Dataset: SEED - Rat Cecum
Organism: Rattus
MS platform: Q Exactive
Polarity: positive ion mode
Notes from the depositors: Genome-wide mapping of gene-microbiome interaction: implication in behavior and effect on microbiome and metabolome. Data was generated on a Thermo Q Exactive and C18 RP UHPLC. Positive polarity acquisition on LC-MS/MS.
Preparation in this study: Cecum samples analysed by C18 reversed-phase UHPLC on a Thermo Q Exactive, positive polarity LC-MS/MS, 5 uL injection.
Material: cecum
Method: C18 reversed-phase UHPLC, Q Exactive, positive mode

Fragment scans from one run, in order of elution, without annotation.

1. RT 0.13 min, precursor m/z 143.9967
> 15 %	84.9597 120.0233 122.0191
≤ 15 %	97.0074 102.9702 121.9660

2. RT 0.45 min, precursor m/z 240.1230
> 15 %	84.0807 101.0595 122.0597 140.0707 222.1117 240.1208
≤ 15 %	55.0546 58.0654 70.0654 72.0810 82.0652 83.0491 96.0441 96.0808 102.0912 110.0599 113.1071 114.0660 122.0961 124.0755 126.0911 139.0861 140.0342 167.0700 179.1541 222.0756 223.1087 223.1447

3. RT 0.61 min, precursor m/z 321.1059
> 15 %	221.0938 261.0853 321.1042

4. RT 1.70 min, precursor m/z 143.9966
> 15 %	84.9597 102.9702 120.0234 122.0190
≤ 15 %	97.0074 121.9664

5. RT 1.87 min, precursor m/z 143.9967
> 15 %	84.9597 120.0234 122.0191
≤ 15 %	97.0075 102.9702 121.9660

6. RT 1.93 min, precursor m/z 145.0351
> 15 %	84.9598 121.9659 122.0190
≤ 15 %	97.0075

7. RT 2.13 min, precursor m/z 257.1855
> 15 %	140.0683 257.1851
≤ 15 %	84.9602 102.9952 116.1169

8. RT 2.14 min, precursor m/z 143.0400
> 15 %	84.9597 97.0075 120.0234
≤ 15 %	60.9869 78.9972 102.0131 102.9702

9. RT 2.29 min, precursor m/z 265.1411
> 15 %	265.1399
≤ 15 %	84.0808 127.0194 142.1165 183.8542

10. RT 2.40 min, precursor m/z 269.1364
> 15 %	269.1335
≤ 15 %	71.8898 84.0808 108.9850 150.1929 233.1548

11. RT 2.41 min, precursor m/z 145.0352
> 15 %	121.9661 122.0191
≤ 15 %	62.9294 84.9598 97.0076

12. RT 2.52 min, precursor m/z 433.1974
> 15 %	72.0810 89.1072
≤ 15 %	123.0441 433.1987

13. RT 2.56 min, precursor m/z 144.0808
> 15 %	84.9597 121.9661 122.0191 144.0807
≤ 15 %	62.9295 97.0074 102.9700 120.0233

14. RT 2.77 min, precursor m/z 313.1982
> 15 %	313.1948
≤ 15 %	53.9771 126.0550 145.1017 146.0603 188.0721 295.0959

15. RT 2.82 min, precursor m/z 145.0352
> 15 %	121.9660 122.0191
≤ 15 %	62.9294 84.9597 97.0074

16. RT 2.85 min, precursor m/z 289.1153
> 15 %	289.1154
≤ 15 %	55.9142 90.9766 96.1234 151.1328 242.1365 272.2330

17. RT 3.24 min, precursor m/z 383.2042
> 15 %	383.2020
≤ 15 %	74.4836 81.2930 82.2524 211.1170

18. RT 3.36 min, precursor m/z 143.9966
> 15 %	84.9597 97.0074 120.0233 121.9659 122.0190
≤ 15 %	62.9294 78.9971 79.0179 102.0128 102.9701

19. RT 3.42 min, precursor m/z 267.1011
> 15 %	107.0489 221.0961 225.0907 249.0905 267.0994
≤ 15 %	207.0800 210.0656

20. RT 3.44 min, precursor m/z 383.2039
> 15 %	226.0456 383.2033
≤ 15 %	142.8180 151.8155

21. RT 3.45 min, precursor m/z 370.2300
> 15 %	370.2268
≤ 15 %	121.8696 161.0176

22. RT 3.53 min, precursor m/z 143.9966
> 15 %	84.9597 97.0075 120.0234 121.9660 122.0191
≤ 15 %	62.9294 78.9972 79.0179 102.9702 103.9557 104.0087

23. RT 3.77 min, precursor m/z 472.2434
> 15 %	180.1015 303.1697 347.1616
≤ 15 %	124.0757 168.0651

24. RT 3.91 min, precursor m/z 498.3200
> 15 %	92.0163 108.0476 398.3048 434.3258
≤ 15 %	90.0375 110.0264 129.0131 205.8820 337.2526 380.1749 380.2926 416.3196 462.3042

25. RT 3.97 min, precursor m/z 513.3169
> 15 %	513.3195
≤ 15 %	51.9470 57.0622 96.0600 259.7893 265.7336 311.8143 332.2066 402.0671 509.0220

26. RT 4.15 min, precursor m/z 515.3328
> 15 %	515.3356
≤ 15 %	124.0427 153.9084 206.0835 216.8236 511.4121

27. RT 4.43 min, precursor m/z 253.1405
> 15 %	253.1404
≤ 15 %	197.0935

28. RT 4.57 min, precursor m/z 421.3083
> 15 %	421.3042
≤ 15 %	95.0852 107.0853 119.0850 121.1013 133.1008 145.1008 154.1694 157.1010 159.1166 163.1486 175.1617 213.1641

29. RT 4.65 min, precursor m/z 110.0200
> 15 %	87.0040
≤ 15 %	67.0545 77.9988 88.0044 96.0095

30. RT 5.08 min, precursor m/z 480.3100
> 15 %	75.0265 92.0528
≤ 15 %	76.9536 79.9955 145.8490 293.9890 311.8292 335.2352 413.1515 457.9575 480.3139

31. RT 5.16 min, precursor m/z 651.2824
> 15 %	180.1016 347.1038 365.1155
≤ 15 %	70.0214 105.9692 118.8947 149.9346 253.3187 333.1258 359.1042 472.1855 625.1732

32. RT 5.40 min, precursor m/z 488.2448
> 15 %	120.9659 206.0184
≤ 15 %	71.0320 103.0973 391.8024 447.1988 478.7364

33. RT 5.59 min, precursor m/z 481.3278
> 15 %	481.3322
≤ 15 %	56.7397 64.4078 71.3644 72.9723 76.5308 77.7708 139.3501 162.6109 184.0732 189.3085 382.6024

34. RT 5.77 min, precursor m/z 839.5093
> 15 %	409.1822 411.1975 412.2003 429.2080
≤ 15 %	427.1923 428.2105 430.2101 441.1703 447.2194

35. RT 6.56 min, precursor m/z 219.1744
> 15 %	219.1720
≤ 15 %	57.0703 119.0856 148.1120 154.9743 176.1436 202.1603

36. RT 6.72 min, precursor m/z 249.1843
> 15 %	81.0699 93.0698 95.0856 107.0857 121.1012 133.1012 135.1165 189.1637 249.1824
≤ 15 %	52.9252 55.0547 59.0398 67.0545 69.0697 79.0544 98.1107 119.0855 147.1167 149.1323 153.0912 193.1217 231.1744

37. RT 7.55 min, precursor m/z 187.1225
> 15 %	187.1225
≤ 15 %	70.9751 88.0214 92.0176 93.0928 122.9637

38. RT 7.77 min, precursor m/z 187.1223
> 15 %	88.0216 122.9644 187.1225
≤ 15 %	83.0855 124.0100

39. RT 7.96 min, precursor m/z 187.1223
> 15 %	88.0215 187.1229
≤ 15 %	69.0808 83.0856 122.9649 125.1026 145.9804 159.8685 160.9809

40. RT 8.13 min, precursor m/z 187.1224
> 15 %	187.1223
≤ 15 %	86.9771 88.0213 122.9640 145.9799

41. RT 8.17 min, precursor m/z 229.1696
> 15 %	229.1694
≤ 15 %	113.8760

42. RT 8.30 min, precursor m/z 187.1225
> 15 %	187.1225
≤ 15 %	88.0216 122.9644

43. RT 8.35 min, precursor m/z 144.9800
> 15 %	62.9294 121.9660
≤ 15 %	103.9555 144.9822

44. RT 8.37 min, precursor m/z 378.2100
> 15 %	335.1657 337.1809 355.1921
≤ 15 %	72.9371 81.8823 96.9647 333.1517 338.1843 378.2142

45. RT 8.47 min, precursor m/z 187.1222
> 15 %	187.1223
≤ 15 %	88.0214 105.8748 122.9644 145.9799

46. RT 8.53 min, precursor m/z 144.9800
> 15 %	62.9293 121.9659
≤ 15 %	103.9553 144.9817

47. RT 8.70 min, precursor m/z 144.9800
> 15 %	62.9293 121.9659
≤ 15 %	103.9553 144.9818

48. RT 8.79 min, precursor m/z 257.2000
> 15 %	257.2011
≤ 15 %	52.9011 87.9768 173.9884

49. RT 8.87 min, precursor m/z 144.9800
> 15 %	62.9294 121.9660
≤ 15 %	103.9555 144.9821

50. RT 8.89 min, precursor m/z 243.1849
> 15 %	184.8889 243.1852

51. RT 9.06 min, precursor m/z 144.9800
> 15 %	62.9293 121.9659
≤ 15 %	103.9554 144.9820
